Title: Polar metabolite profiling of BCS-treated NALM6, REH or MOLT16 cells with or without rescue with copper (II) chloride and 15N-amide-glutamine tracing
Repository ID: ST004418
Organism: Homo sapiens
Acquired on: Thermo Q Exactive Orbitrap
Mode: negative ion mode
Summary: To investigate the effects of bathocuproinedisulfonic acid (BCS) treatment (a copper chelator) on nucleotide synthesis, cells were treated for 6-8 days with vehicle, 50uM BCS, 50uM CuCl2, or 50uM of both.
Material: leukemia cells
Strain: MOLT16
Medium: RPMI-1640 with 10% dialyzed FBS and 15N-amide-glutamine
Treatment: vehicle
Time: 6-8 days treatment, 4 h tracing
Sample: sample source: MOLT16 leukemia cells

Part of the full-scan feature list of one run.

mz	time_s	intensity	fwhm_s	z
293.176	499	4.7e5	4	1
112.990	499	3.1e5	9	-
259.978	499	2.4e5	5	-
321.045	500	6.4e5	9	-
234.063	500	2.9e5	6	-
293.050	500	2.9e5	4	-
351.055	500	1.9e5	6	-
316.991	501	2.4e6	9	1
341.019	501	2.2e6	6	1
313.024	501	1.6e6	4	1
291.084	501	1.4e6	3	1
88.041	501	1.3e6	10	-
262.062	501	6.8e5	6	-
418.996	501	5.3e5	4	1
160.993	501	5.1e5	13	-
396.971	501	4.8e5	4	-
291.073	501	4.6e5	3	-
100.041	501	4.5e5	9	-
487.041	501	4.4e5	8	-
161.011	501	3.9e5	9	-
295.013	501	3.9e5	6	-
391.002	501	3.5e5	4	-
459.045	501	3.5e5	9	-
185.970	501	3.2e5	7	-
343.034	501	3.0e5	7	-
325.096	501	2.9e5	4	-
157.125	501	2.9e5	7	-
247.027	501	2.3e5	6	-
449.075	501	2.1e5	9	-
371.029	501	2.1e5	13	-
229.987	501	1.7e5	7	-
325.059	501	1.6e5	10	-
219.176	504	1.9e5	6	-
263.059	505	1.5e6	4	-
174.042	505	1.5e6	7	-
261.062	505	1.2e6	7	-
353.054	505	8.1e5	6	1
381.049	505	6.9e5	10	-
348.058	505	6.5e5	8	1
376.050	505	5.8e5	3	-
277.057	505	5.2e5	4	-
362.054	505	4.8e5	10	-
291.073	505	4.7e5	7	1
230.068	505	4.1e5	3	-
286.057	505	4.1e5	6	-
357.058	505	3.9e5	6	1
247.047	505	3.8e5	3	-
126.021	505	3.7e5	10	-
380.065	505	3.5e5	6	-
263.041	505	3.5e5	3	-
172.027	505	3.4e5	9	-
352.070	505	3.1e5	3	-
292.068	505	2.9e5	6	-
380.986	505	2.9e5	3	-
259.047	505	2.8e5	6	-
156.032	505	2.7e5	7	-
380.053	505	2.7e5	10	-
202.037	505	2.5e5	10	-
167.006	505	2.4e5	7	-
352.058	505	2.4e5	9	-
354.068	505	2.4e5	4	-
239.005	505	2.4e5	4	-
343.052	505	2.4e5	4	-
273.073	505	2.1e5	8	-
319.079	505	1.9e5	8	-
259.058	505	1.9e5	7	-
217.036	505	1.9e5	7	-
189.053	505	1.8e5	6	-
322.981	505	1.7e5	7	-
231.032	505	1.7e5	6	-
247.995	505	1.6e5	5	-
248.078	505	1.6e5	5	-
141.021	505	1.6e5	6	-
290.070	505	1.6e5	6	-
404.045	505	1.5e5	8	-
333.064	505	1.5e5	13	-
249.062	505	1.4e5	9	-
99.009	507	2.0e6	7	-
71.014	507	1.7e6	4	-
154.016	507	1.4e6	12	-
208.987	507	1.3e6	9	-
118.053	507	8.4e5	9	-
144.968	507	7.0e5	4	-
226.013	507	4.9e5	4	-
210.984	507	4.5e5	7	-
119.037	507	3.5e5	9	-
158.995	507	3.4e5	6	-
311.062	507	2.9e5	5	-
228.010	507	2.1e5	9	-
73.030	507	1.5e5	6	-
335.072	508	1.5e5	4	-
323.043	508	5.0e5	9	-
262.057	508	4.0e5	7	-
403.061	508	2.8e5	7	-
361.058	508	1.8e5	15	-
331.029	508	1.7e5	6	-
209.031	510	1.0e6	10	-
160.026	510	1.0e6	9	-
336.058	510	9.2e5	6	-
145.007	510	9.2e5	12	-
145.005	510	5.8e5	18	-
226.013	510	4.7e5	4	-
166.016	510	2.8e5	10	-
319.031	510	1.7e5	9	-
290.041	510	1.7e5	12	-
316.036	511	4.9e5	10	-
375.999	511	2.8e5	14	-
214.997	511	8.6e5	4	-
351.038	512	7.9e5	7	1
350.042	512	2.4e5	10	-
289.038	513	2.4e6	7	-
299.022	513	2.0e6	3	-
317.033	513	2.0e6	6	1
298.026	513	6.1e5	3	-
288.042	513	5.1e5	10	-
145.028	513	5.0e5	7	-
316.068	513	4.8e5	3	-
249.026	513	4.8e5	7	-
313.018	513	4.7e5	6	1
235.047	513	3.5e5	6	-
344.044	513	3.4e5	5	1
366.970	513	3.0e5	6	-
378.049	513	2.8e5	4	-
377.001	513	1.8e5	4	-
379.033	516	1.9e6	3	-
344.031	516	1.1e6	3	-
390.049	516	9.2e5	3	-
247.046	516	4.7e5	3	-
249.026	516	3.9e5	6	-
361.023	516	3.3e5	3	-
358.040	516	3.2e5	3	-
300.026	516	3.0e5	4	-
423.006	516	2.6e5	3	-
389.053	516	2.6e5	8	-
405.029	516	2.5e5	6	1
371.047	516	2.1e5	10	-
373.078	516	1.9e5	4	-
364.057	516	1.9e5	8	-
244.047	516	1.7e5	4	-
359.043	516	1.7e5	4	-
366.058	516	1.6e5	3	-
410.047	516	1.5e5	7	-
459.060	516	1.5e5	3	-
226.997	517	2.5e6	4	1
103.004	517	2.4e6	6	-
147.031	517	2.3e6	6	-
144.008	517	2.2e6	6	-
309.047	517	2.2e6	3	1
161.010	517	2.1e6	10	-
88.004	517	1.6e6	6	-
208.987	517	1.5e6	6	-
85.030	517	1.1e6	4	-
88.041	517	9.0e5	6	-
127.005	517	6.9e5	19	-
226.013	517	6.8e5	3	-
281.052	517	6.8e5	3	-
210.984	517	5.6e5	6	-
202.974	517	4.6e5	12	-
140.985	517	4.1e5	12	-
86.001	517	2.8e5	9	-
319.031	517	2.5e5	4	-
119.036	517	2.3e5	9	-
201.042	517	2.2e5	10	-
305.016	517	2.2e5	4	-
307.031	517	2.0e5	4	-
172.027	517	1.9e5	6	-
401.056	517	1.7e5	7	-
228.010	517	1.6e5	4	-
352.053	517	1.6e5	4	-
199.806	518	1.9e6	6	-
365.053	518	1.2e6	3	-
409.043	518	9.6e5	3	-
323.062	518	7.5e5	3	-
160.843	518	7.0e5	6	-
269.879	518	5.7e5	4	-
378.037	518	5.2e5	3	-
231.052	518	4.7e5	3	-
301.038	518	4.6e5	6	-
222.993	518	4.4e5	4	-
333.028	518	4.1e5	6	-
406.044	518	3.9e5	3	-
408.060	518	3.7e5	10	-
408.047	518	3.6e5	4	-
201.803	518	3.5e5	6	-
335.017	518	3.5e5	3	-
586.993	518	3.4e5	4	1
319.048	518	3.3e5	3	-
380.037	518	3.1e5	4	-
351.012	518	2.6e5	4	-
297.023	518	2.4e5	4	-
271.877	518	2.3e5	6	-
435.059	518	2.2e5	6	-
403.033	518	2.1e5	4	-
360.039	518	2.0e5	4	-
193.816	518	2.0e5	6	-
242.177	518	2.0e5	4	-
293.052	518	1.8e5	9	-
422.005	518	1.8e5	6	-
264.073	518	1.7e5	4	-
276.073	518	1.7e5	4	-
